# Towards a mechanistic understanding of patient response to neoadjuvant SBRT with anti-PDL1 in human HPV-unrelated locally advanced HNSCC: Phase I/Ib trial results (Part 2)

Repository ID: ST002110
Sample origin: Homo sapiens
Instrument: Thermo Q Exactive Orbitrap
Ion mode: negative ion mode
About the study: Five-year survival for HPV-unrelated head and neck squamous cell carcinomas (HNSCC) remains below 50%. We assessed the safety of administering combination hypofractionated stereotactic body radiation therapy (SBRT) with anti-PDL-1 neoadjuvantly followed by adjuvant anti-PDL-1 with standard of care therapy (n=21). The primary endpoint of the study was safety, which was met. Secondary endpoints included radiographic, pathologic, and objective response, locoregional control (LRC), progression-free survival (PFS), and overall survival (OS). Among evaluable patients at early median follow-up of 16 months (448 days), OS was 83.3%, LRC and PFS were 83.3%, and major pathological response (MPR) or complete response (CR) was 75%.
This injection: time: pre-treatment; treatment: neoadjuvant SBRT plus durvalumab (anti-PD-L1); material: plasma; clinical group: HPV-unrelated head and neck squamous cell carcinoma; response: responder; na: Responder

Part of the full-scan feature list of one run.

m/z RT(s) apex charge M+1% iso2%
594.377 113 1.2e4 - - -
283.104 113 1.1e5 - - -
293.179 113 4.8e4 - - -
558.333 113 3.3e4 - - -
114.935 113 2.8e4 - - -
135.944 113 2.5e4 - - -
297.119 113 2.5e4 - - -
223.028 113 2.2e4 - - -
169.122 113 1.8e4 - - -
94.979 113 1.8e4 - - -
225.149 113 1.7e4 - - -
92.927 113 1.6e4 - - -
251.113 113 1.3e4 - - -
111.055 113 1.2e4 - - -
78.917 113 1.1e4 - - -
305.033 113 9.6e3 - - -
91.002 113 9.1e3 - - -
92.032 113 9.0e3 - - -
84.021 113 7.8e3 - - -
122.071 113 7.4e3 - - -
254.176 114 6.7e4 - - -
161.099 114 4.9e4 - - -
189.055 114 4.3e4 - - -
163.075 114 4.0e4 - - -
345.192 114 3.6e4 - - -
227.165 114 3.2e4 - - -
295.086 114 2.7e4 - - -
201.801 114 1.3e4 - - -
227.201 114 1.0e4 - - -
560.330 114 9.9e3 - - -
155.045 114 9.9e3 - - -
858.678 114 7.9e3 - - -
407.208 114 1.8e5 - - -
197.807 114 1.5e5 - - -
138.018 114 1.3e5 - - -
325.166 114 3.2e4 - - -
327.218 114 1.8e4 - - -
387.202 114 1.7e4 - - -
265.108 114 1.4e4 - - -
125.054 114 8.9e3 - - -
240.160 115 1.6e5 1 13 -
136.890 115 1.3e5 - - -
195.810 115 1.2e5 - - -
485.200 115 1.1e5 - - -
534.984 115 1.1e5 - - -
151.039 115 9.5e4 - - -
201.149 115 7.4e4 - - -
566.346 115 7.2e4 1 31 -
263.129 115 6.7e4 - - -
315.181 115 4.2e4 - - -
343.177 115 2.5e4 - - -
580.362 115 2.2e4 - - -
389.273 115 1.8e4 - - -
267.160 115 1.3e4 - - -
119.946 115 8.5e3 - - -
829.644 115 7.9e3 - - -
187.133 115 1.6e5 1 12 -
235.082 115 3.0e4 - - -
150.001 116 6.6e4 - - -
219.105 116 3.1e4 - - -
211.133 116 2.0e4 - - -
201.113 116 1.4e5 - - -
619.289 116 9.1e4 - - -
256.192 116 5.5e4 - - -
595.289 116 4.9e4 - - -
719.535 116 1.6e4 1 44 -
79.955 116 1.6e4 - - -
828.576 116 1.5e4 - - -
241.181 116 1.2e4 - - -
824.544 116 1.1e4 - - -
489.147 116 7.7e3 - - -
275.169 117 1.4e5 - - -
401.218 117 1.1e5 - - -
804.576 117 7.2e4 1 53 16
830.592 117 5.6e4 1 46 30
213.113 117 3.8e4 - - -
482.254 117 2.9e4 2 55 -
802.561 117 1.3e4 - - -
775.597 117 1.2e4 - - -
747.566 117 1.0e4 - - -
216.853 117 9.6e3 - - -
794.548 117 6.3e3 - - -
365.164 117 6.8e4 1 24 13
255.160 117 6.0e4 - - -
283.264 117 4.0e4 1 21 -
429.180 117 2.8e4 1 26 -
411.170 117 2.8e4 - - -
810.529 117 2.2e4 - - -
818.591 117 2.2e4 1 40 -
857.675 117 1.8e4 - - -
268.192 117 1.6e4 - - -
855.596 117 1.4e4 1 87 -
844.607 117 1.4e4 1 62 -
407.265 117 1.4e4 - - -
405.268 117 1.4e4 - - -
419.151 117 1.4e4 - - -
323.169 117 1.3e4 - - -
855.659 117 1.2e4 - - -
180.033 117 1.2e4 - - -
287.223 117 1.0e4 - - -
